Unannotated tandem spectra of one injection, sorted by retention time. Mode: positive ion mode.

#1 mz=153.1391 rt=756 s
BEGIN PEAKS
• 116.9738 [6]
• 137.0923 [8]
• 153.1415 [100]
END PEAKS

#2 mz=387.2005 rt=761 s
BEGIN PEAKS
• 80.9478 [26]
• 140.0009 [11]
• 180.8567 [13]
• 190.8992 [18]
• 218.8574 [22]
• 220.8607 [11]
• 238.9045 [13]
• 241.1062 [10]
• 255.2042 [12]
• 291.2633 [12]
• 381.9773 [11]
• 385.2538 [55]
• 385.3054 [13]
• 387.1990 [100]
END PEAKS

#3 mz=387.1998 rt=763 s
BEGIN PEAKS
• 80.9475 [24]
• 82.9507 [7]
• 162.0461 [6]
• 184.8918 [10]
• 202.9969 [7]
• 225.1155 [7]
• 325.1677 [7]
• 339.3452 [6]
• 363.8211 [6]
• 366.2630 [8]
• 381.8163 [7]
• 385.2625 [21]
• 385.2975 [22]
• 387.1974 [100]
END PEAKS

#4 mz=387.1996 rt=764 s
BEGIN PEAKS
• 80.9483 [23]
• 90.9761 [15]
• 138.9795 [11]
• 161.9691 [14]
• 194.9062 [11]
• 231.0906 [12]
• 249.0649 [11]
• 340.7713 [12]
• 341.2040 [32]
• 347.8283 [13]
• 383.8309 [14]
• 385.2525 [63]
• 385.2886 [28]
• 387.2028 [100]
END PEAKS

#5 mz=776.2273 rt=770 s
BEGIN PEAKS
• 87.0452 [32]
• 223.0656 [38]
• 281.0543 [31]
• 299.0601 [92]
• 355.0673 [46]
• 356.0700 [32]
• 359.0264 [58]
• 360.0302 [32]
• 371.0983 [84]
• 385.2750 [89]
• 445.1213 [34]
• 693.9928 [73]
• 772.5359 [100]
• 773.5176 [44]
END PEAKS

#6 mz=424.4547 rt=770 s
BEGIN PEAKS
• 82.9352 [4]
• 83.0839 [3]
• 161.9759 [5]
• 172.1680 [4]
• 211.0337 [4]
• 223.1140 [3]
• 240.9493 [3]
• 242.8443 [5]
• 245.8418 [4]
• 256.2559 [3]
• 286.8076 [4]
• 361.8208 [3]
• 389.3077 [3]
• 424.4521 [100]
END PEAKS

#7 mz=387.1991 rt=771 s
BEGIN PEAKS
• 80.9466 [15]
• 101.0704 [7]
• 101.9631 [6]
• 125.0480 [11]
• 127.1122 [9]
• 130.9984 [6]
• 228.0873 [6]
• 319.1909 [7]
• 329.3307 [9]
• 341.1907 [15]
• 361.8198 [8]
• 385.2535 [36]
• 385.2927 [14]
• 387.1984 [100]
END PEAKS

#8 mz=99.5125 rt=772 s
BEGIN PEAKS
• 74.9372 [14]
• 88.0045 [70]
• 97.0090 [100]
• 98.0067 [33]
END PEAKS

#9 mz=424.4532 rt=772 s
BEGIN PEAKS
• 82.9441 [6]
• 89.0592 [5]
• 192.8998 [4]
• 201.1898 [8]
• 206.8956 [4]
• 220.1053 [4]
• 223.1193 [6]
• 244.2189 [4]
• 256.0077 [5]
• 352.0069 [4]
• 361.8275 [5]
• 379.7915 [4]
• 382.2877 [4]
• 424.4525 [100]
END PEAKS

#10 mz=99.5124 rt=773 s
BEGIN PEAKS
• 81.9560 [7]
• 88.0044 [22]
• 92.9473 [6]
• 97.0100 [100]
• 98.0087 [13]
END PEAKS

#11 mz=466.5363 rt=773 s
BEGIN PEAKS
• 118.9725 [3]
• 133.0912 [5]
• 137.0598 [3]
• 162.0276 [4]
• 184.8901 [7]
• 271.9925 [3]
• 284.8143 [4]
• 311.8815 [4]
• 360.7572 [3]
• 381.7816 [3]
• 395.3858 [3]
• 424.7153 [3]
• 448.2943 [3]
• 466.5340 [100]
END PEAKS

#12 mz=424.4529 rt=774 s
BEGIN PEAKS
• 82.9459 [5]
• 87.0466 [3]
• 113.1335 [4]
• 182.8983 [4]
• 184.8800 [6]
• 200.2022 [6]
• 240.8505 [4]
• 243.8820 [3]
• 302.8253 [4]
• 315.2502 [4]
• 324.0965 [4]
• 379.8178 [5]
• 422.8524 [4]
• 424.4538 [100]
END PEAKS

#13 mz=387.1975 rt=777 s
BEGIN PEAKS
• 80.9481 [26]
• 123.0531 [7]
• 151.9472 [7]
• 160.0229 [7]
• 175.0358 [7]
• 184.8867 [11]
• 220.8549 [16]
• 225.0999 [8]
• 258.8949 [8]
• 268.2779 [7]
• 329.0069 [10]
• 341.1898 [10]
• 385.2577 [45]
• 387.1987 [100]
END PEAKS

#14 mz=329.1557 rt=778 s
BEGIN PEAKS
• 158.9667 [13]
• 162.9091 [15]
• 176.9698 [11]
• 177.0921 [13]
• 232.8782 [15]
• 240.8851 [15]
• 253.9131 [17]
• 263.8904 [33]
• 265.8849 [10]
• 279.9065 [10]
• 281.8948 [14]
• 282.8111 [10]
• 309.9041 [10]
• 329.1542 [100]
END PEAKS

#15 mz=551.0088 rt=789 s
BEGIN PEAKS
• 416.8643 [14]
• 424.9991 [19]
• 447.0127 [16]
• 451.6754 [14]
• 483.7503 [16]
• 525.4057 [15]
• 527.9893 [26]
• 528.9912 [20]
• 536.9559 [16]
• 536.9955 [100]
• 537.5056 [17]
• 537.9953 [68]
• 538.9841 [16]
• 539.5069 [23]
END PEAKS

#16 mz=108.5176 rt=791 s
BEGIN PEAKS
• 78.9766 [16]
• 89.0088 [19]
• 97.0084 [73]
• 97.9891 [21]
• 98.0127 [100]
• 100.9207 [29]
• 106.0155 [27]
END PEAKS

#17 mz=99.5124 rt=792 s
BEGIN PEAKS
• 74.9364 [9]
• 88.0045 [76]
• 97.0098 [100]
END PEAKS

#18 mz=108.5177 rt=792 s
BEGIN PEAKS
• 87.9979 [13]
• 89.0047 [8]
• 89.1252 [7]
• 97.0072 [24]
• 98.0136 [100]
• 100.0152 [7]
• 106.0139 [26]
• 106.8554 [3]
• 106.8823 [11]
END PEAKS

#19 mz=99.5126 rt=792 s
BEGIN PEAKS
• 78.9985 [3]
• 88.0051 [34]
• 89.0029 [6]
• 89.9505 [4]
• 96.0099 [4]
• 97.0093 [100]
• 98.0042 [8]
END PEAKS

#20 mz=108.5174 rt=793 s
BEGIN PEAKS
• 83.0517 [7]
• 84.0013 [10]
• 84.9719 [9]
• 97.0065 [16]
• 97.0351 [10]
• 98.0142 [100]
• 98.1208 [11]
• 99.8710 [7]
• 100.0148 [6]
• 104.9532 [7]
• 106.0173 [14]
END PEAKS

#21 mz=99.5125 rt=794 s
BEGIN PEAKS
• 74.9373 [9]
• 78.9993 [10]
• 83.9971 [4]
• 88.0048 [53]
• 92.9461 [5]
• 93.0038 [5]
• 96.0116 [4]
• 97.0100 [100]
• 98.0056 [9]
END PEAKS

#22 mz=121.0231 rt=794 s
BEGIN PEAKS
• 78.9286 [34]
• 96.9417 [19]
• 98.0094 [39]
• 100.0171 [40]
• 106.0165 [39]
• 108.9497 [44]
• 109.0167 [100]
• 110.0140 [50]
• 112.9672 [24]
• 114.9814 [61]
• 115.0063 [22]
• 118.0208 [25]
• 119.0207 [35]
• 121.0235 [45]
END PEAKS

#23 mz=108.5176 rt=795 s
BEGIN PEAKS
• 84.0043 [11]
• 96.9842 [8]
• 97.0094 [33]
• 98.0129 [100]
• 105.0160 [9]
• 106.0122 [8]
END PEAKS

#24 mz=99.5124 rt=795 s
BEGIN PEAKS
• 74.9379 [5]
• 78.9999 [5]
• 88.0051 [34]
• 89.0017 [4]
• 92.9479 [4]
• 96.0125 [5]
• 97.0099 [100]
• 98.0061 [13]
END PEAKS

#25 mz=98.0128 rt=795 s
BEGIN PEAKS
• 88.0039 [100]
• 96.0070 [18]
END PEAKS

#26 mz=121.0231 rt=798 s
BEGIN PEAKS
• 88.0039 [59]
• 91.9650 [30]
• 96.0028 [28]
• 96.9411 [44]
• 98.0084 [26]
• 98.0233 [23]
• 98.9537 [22]
• 106.0148 [36]
• 107.0281 [40]
• 109.0157 [100]
• 111.0215 [27]
• 112.0252 [25]
• 116.9745 [44]
• 118.0185 [90]
END PEAKS

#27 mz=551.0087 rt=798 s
BEGIN PEAKS
• 95.0115 [17]
• 115.9635 [54]
• 117.9610 [18]
• 519.0003 [17]
• 526.4952 [17]
• 526.9948 [19]
• 527.9931 [40]
• 528.5022 [21]
• 528.9964 [34]
• 537.0010 [100]
• 537.5063 [18]
• 537.9938 [24]
• 538.5020 [20]
• 539.5027 [26]
END PEAKS

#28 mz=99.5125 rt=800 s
BEGIN PEAKS
• 74.9384 [10]
• 79.0004 [4]
• 79.0152 [8]
• 82.0152 [6]
• 87.0008 [8]
• 88.0032 [32]
• 88.0227 [19]
• 96.0092 [34]
• 97.0092 [100]
• 97.1280 [7]
• 98.0058 [11]
END PEAKS

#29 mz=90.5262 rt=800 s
BEGIN PEAKS
• 77.0179 [8]
• 78.9976 [11]
• 79.0213 [5]
• 86.0171 [5]
• 87.0041 [17]
• 88.0058 [25]
• 88.0230 [100]
• 89.0050 [15]
END PEAKS

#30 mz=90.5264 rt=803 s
BEGIN PEAKS
• 74.9758 [9]
• 79.0178 [31]
• 87.0042 [100]
• 88.0057 [25]
• 88.0233 [74]
END PEAKS

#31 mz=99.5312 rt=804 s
BEGIN PEAKS
• 79.9996 [8]
• 83.0871 [8]
• 87.0041 [38]
• 87.0952 [8]
• 88.0037 [28]
• 88.0261 [11]
• 88.0849 [6]
• 90.8939 [12]
• 90.9477 [13]
• 95.9892 [11]
• 96.0095 [42]
• 97.0103 [100]
• 97.0286 [29]
• 98.0074 [28]
END PEAKS

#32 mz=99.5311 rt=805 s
BEGIN PEAKS
• 79.0183 [14]
• 83.9967 [16]
• 87.0041 [74]
• 88.0049 [29]
• 88.0209 [31]
• 88.9989 [8]
• 90.9473 [14]
• 91.0262 [13]
• 91.9535 [8]
• 92.9501 [5]
• 96.0073 [50]
• 97.0097 [100]
• 97.0290 [41]
• 98.0072 [32]
END PEAKS

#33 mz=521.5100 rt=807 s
BEGIN PEAKS
• 215.8612 [15]
• 250.9306 [21]
• 395.4833 [27]
• 404.7922 [18]
• 429.3466 [21]
• 439.7259 [15]
• 449.0442 [21]
• 462.8399 [19]
• 481.1157 [18]
• 486.8605 [16]
• 498.4919 [33]
• 499.5012 [17]
• 507.5003 [100]
• 516.5036 [21]
END PEAKS

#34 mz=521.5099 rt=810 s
BEGIN PEAKS
• 95.0063 [16]
• 248.8283 [15]
• 288.8639 [14]
• 381.8638 [14]
• 384.8485 [13]
• 436.3677 [14]
• 451.9985 [15]
• 490.8197 [15]
• 498.4594 [28]
• 498.4923 [81]
• 498.7547 [15]
• 507.4993 [100]
• 507.7077 [16]
• 516.5256 [19]
END PEAKS

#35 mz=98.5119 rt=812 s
BEGIN PEAKS
• 86.0075 [13]
• 87.0041 [74]
• 88.0027 [5]
• 88.0211 [10]
• 90.9469 [6]
• 95.0093 [7]
• 96.0090 [100]
END PEAKS

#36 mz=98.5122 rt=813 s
BEGIN PEAKS
• 86.0075 [8]
• 86.9603 [4]
• 86.9859 [8]
• 87.0050 [52]
• 87.0451 [4]
• 90.0052 [9]
• 90.9342 [5]
• 90.9499 [8]
• 95.0113 [14]
• 95.9892 [6]
• 96.0098 [100]
• 97.0094 [13]
END PEAKS

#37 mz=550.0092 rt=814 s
BEGIN PEAKS
• 115.9615 [26]
• 150.9866 [13]
• 185.9508 [16]
• 217.8712 [15]
• 403.3081 [12]
• 498.9624 [11]
• 525.9984 [13]
• 526.5094 [12]
• 526.9903 [100]
• 527.4827 [11]
• 527.9908 [34]
• 528.4952 [22]
• 537.0033 [21]
• 539.5131 [14]
END PEAKS

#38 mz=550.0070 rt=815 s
BEGIN PEAKS
• 113.9655 [11]
• 131.9731 [21]
• 133.9631 [17]
• 321.9305 [15]
• 395.4843 [15]
• 508.7502 [11]
• 526.0038 [20]
• 526.9946 [100]
• 527.9775 [14]
• 528.4931 [16]
• 532.9728 [13]
• 537.0053 [33]
• 537.9907 [13]
• 538.5067 [29]
END PEAKS

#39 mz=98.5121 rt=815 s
BEGIN PEAKS
• 86.0105 [7]
• 87.0048 [78]
• 90.9479 [7]
• 95.0066 [4]
• 95.0309 [5]
• 96.0083 [100]
• 97.0081 [12]
END PEAKS

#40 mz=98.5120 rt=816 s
BEGIN PEAKS
• 86.0084 [8]
• 87.0047 [100]
• 95.0148 [3]
• 96.0094 [59]
• 97.0094 [18]
END PEAKS

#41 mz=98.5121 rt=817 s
BEGIN PEAKS
• 77.9996 [5]
• 79.0175 [8]
• 86.0064 [5]
• 87.0044 [100]
• 90.9449 [6]
• 95.0112 [22]
• 96.0098 [77]
• 97.0107 [15]
END PEAKS

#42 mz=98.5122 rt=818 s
BEGIN PEAKS
• 79.0184 [3]
• 86.0057 [5]
• 87.0040 [54]
• 88.0032 [5]
• 89.0068 [3]
• 90.9467 [6]
• 94.9630 [4]
• 96.0096 [100]
END PEAKS

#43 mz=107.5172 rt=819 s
BEGIN PEAKS
• 78.0017 [87]
• 78.9993 [64]
• 86.0074 [100]
• 95.0062 [87]
• 96.0079 [51]
• 102.9475 [51]
END PEAKS

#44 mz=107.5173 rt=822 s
BEGIN PEAKS
• 77.0007 [27]
• 86.0078 [100]
• 87.0050 [47]
• 95.0118 [86]
• 97.0038 [40]
• 97.9522 [40]
• 98.0105 [33]
• 105.9320 [27]
END PEAKS

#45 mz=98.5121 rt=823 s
BEGIN PEAKS
• 77.9993 [5]
• 86.0079 [14]
• 87.0044 [100]
• 90.9466 [9]
• 95.0105 [4]
• 96.0096 [82]
END PEAKS

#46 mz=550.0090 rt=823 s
BEGIN PEAKS
• 115.9610 [11]
• 133.9694 [22]
• 247.9330 [3]
• 525.9930 [5]
• 526.4962 [7]
• 526.9937 [100]
• 527.4933 [22]
• 527.9892 [4]
• 538.4983 [19]
• 539.0032 [5]
END PEAKS

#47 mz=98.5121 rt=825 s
BEGIN PEAKS
• 86.0057 [4]
• 87.0042 [100]
• 90.9472 [3]
• 95.0126 [14]
• 96.0094 [90]
END PEAKS

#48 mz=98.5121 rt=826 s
BEGIN PEAKS
• 86.0036 [3]
• 87.0040 [80]
• 90.9462 [6]
• 95.0120 [5]
• 96.0093 [100]
END PEAKS

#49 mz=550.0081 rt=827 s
BEGIN PEAKS
• 115.9600 [16]
• 131.9759 [3]
• 133.9706 [14]
• 151.9799 [4]
• 526.0027 [4]
• 526.4961 [5]
• 526.9933 [100]
• 527.4909 [26]
• 527.9904 [10]
• 538.5015 [15]
• 539.0032 [5]
END PEAKS

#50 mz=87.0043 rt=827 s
BEGIN PEAKS
• 86.0058 [93]
• 87.0042 [100]
END PEAKS

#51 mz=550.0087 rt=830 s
BEGIN PEAKS
• 115.9592 [20]
• 133.9690 [16]
• 151.9813 [4]
• 247.9337 [8]
• 453.9566 [3]
• 525.9937 [5]
• 526.4966 [6]
• 526.9915 [100]
• 527.4932 [30]
• 538.4970 [12]
END PEAKS

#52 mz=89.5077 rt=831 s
BEGIN PEAKS
• 86.0067 [16]
• 87.0045 [100]
END PEAKS

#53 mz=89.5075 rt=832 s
BEGIN PEAKS
• 86.0085 [7]
• 87.0046 [100]
END PEAKS

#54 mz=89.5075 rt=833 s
BEGIN PEAKS
• 77.9998 [4]
• 86.0061 [6]
• 87.0040 [100]
END PEAKS

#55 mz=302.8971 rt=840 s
BEGIN PEAKS
• 173.8649 [17]
• 189.8738 [18]
• 191.8779 [23]
• 195.8791 [21]
• 213.8874 [20]
• 226.8924 [42]
• 253.8814 [100]
• 254.8891 [27]
• 276.8970 [72]
• 277.9019 [23]
• 279.8802 [33]
• 280.8790 [28]
• 281.8753 [56]
• 298.8744 [29]
END PEAKS

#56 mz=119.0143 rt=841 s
BEGIN PEAKS
• 90.9458 [4]
• 91.9637 [4]
• 94.9411 [5]
• 96.9958 [4]
• 99.0099 [6]
• 105.0131 [5]
• 107.0011 [6]
• 107.9480 [5]
• 108.0159 [100]
• 111.9701 [5]
• 113.9670 [6]
• 117.0215 [14]
• 119.0143 [24]
END PEAKS

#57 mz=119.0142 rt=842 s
BEGIN PEAKS
• 76.9334 [5]
• 87.0039 [7]
• 89.9638 [8]
• 94.9409 [6]
• 96.0096 [13]
• 96.9979 [7]
• 99.9465 [6]
• 103.9561 [5]
• 104.0157 [8]
• 107.0174 [5]
• 108.0151 [100]
• 113.9650 [9]
• 117.1205 [7]
• 119.0138 [23]
END PEAKS

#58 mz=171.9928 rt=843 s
BEGIN PEAKS
• 88.9516 [11]
• 125.9665 [18]
• 130.0053 [22]
• 130.9629 [29]
• 132.0069 [18]
• 141.9625 [12]
• 146.9895 [10]
• 148.0187 [37]
• 148.9772 [100]
• 149.9408 [17]
• 150.0118 [58]
• 150.9693 [14]
• 154.9668 [14]
• 167.9512 [11]
END PEAKS

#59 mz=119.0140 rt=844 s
BEGIN PEAKS
• 74.9528 [8]
• 89.9627 [6]
• 96.9938 [9]
• 99.0113 [9]
• 107.0161 [14]
• 107.9472 [5]
• 108.0157 [100]
• 109.0127 [8]
• 114.0159 [11]
• 119.0137 [9]
END PEAKS

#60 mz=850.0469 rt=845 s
BEGIN PEAKS
• 155.0027 [4]
• 213.9707 [4]
• 245.9365 [6]
• 451.9505 [6]
• 460.9784 [4]
• 523.9501 [8]
• 553.2070 [4]
• 563.9752 [9]
• 601.4666 [4]
• 675.9825 [19]
• 755.5565 [6]
• 808.0010 [100]
• 809.0040 [21]
• 850.0510 [40]
END PEAKS

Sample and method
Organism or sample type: Mus musculus
MS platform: Bruker impact HD (Q-TOF)
Study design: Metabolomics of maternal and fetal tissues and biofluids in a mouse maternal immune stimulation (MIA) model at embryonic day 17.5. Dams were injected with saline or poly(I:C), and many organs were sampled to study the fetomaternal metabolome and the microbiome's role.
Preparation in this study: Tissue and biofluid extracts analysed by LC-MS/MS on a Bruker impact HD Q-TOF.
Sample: time: embryonic day 17.5; material: urine; treatment: poly(I:C) (maternal immune stimulation)
Study: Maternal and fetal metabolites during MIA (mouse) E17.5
